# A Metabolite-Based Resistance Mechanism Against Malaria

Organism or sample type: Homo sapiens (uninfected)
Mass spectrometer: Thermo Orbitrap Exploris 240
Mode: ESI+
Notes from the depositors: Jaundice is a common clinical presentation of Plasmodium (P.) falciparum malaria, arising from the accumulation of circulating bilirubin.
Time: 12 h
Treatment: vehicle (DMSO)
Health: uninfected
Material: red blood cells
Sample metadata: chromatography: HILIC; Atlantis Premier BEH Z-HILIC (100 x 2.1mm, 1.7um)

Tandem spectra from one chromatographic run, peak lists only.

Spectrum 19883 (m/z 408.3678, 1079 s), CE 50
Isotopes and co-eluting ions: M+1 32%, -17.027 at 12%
mz,intensity
72.650,100
79.265,87
134.664,89
211.131,88
217.742,92
273.806,92
277.363,85
372.178,97

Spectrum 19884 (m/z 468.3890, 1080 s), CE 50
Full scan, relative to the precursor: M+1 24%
mz,intensity
52.533,100
67.074,88
76.946,98
140.299,96
153.053,94

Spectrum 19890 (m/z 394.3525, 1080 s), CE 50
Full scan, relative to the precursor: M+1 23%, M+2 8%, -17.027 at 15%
mz,intensity
54.903,82
159.154,100
215.112,87
251.083,81
327.241,84

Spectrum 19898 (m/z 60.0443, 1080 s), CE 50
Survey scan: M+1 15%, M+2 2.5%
mz,intensity
43.018,37
60.044,100

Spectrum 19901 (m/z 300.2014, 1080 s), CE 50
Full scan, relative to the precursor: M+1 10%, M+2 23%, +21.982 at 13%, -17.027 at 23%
mz,intensity
67.022,100
73.496,82
94.037,75
129.630,94
162.271,84

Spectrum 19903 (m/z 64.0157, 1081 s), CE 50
mz,intensity
51.342,99
55.237,100

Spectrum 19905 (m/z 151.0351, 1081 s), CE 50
mz,intensity
45.033,100
45.160,50
47.219,43
55.647,72
55.650,38
86.993,42
96.069,51

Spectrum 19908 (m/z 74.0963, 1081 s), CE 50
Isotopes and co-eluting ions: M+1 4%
mz,intensity
46.065,11
74.096,100

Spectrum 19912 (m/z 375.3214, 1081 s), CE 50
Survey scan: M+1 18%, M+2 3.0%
mz,intensity
54.839,72
94.969,100
103.609,76
307.416,72

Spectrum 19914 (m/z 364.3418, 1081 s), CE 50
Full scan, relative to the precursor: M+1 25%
mz,intensity
102.956,100
182.211,95
266.986,80
315.344,84
325.941,91

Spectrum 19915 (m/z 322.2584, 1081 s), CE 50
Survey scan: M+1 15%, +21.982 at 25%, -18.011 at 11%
mz,intensity
51.252,79
98.602,100
205.625,84
236.143,87
238.929,95
264.443,75
283.606,80
319.053,91
320.520,89

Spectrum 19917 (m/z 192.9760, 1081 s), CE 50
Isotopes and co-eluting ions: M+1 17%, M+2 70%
mz,intensity
43.778,85
48.141,88
51.750,90
56.605,89
142.890,100
151.464,97
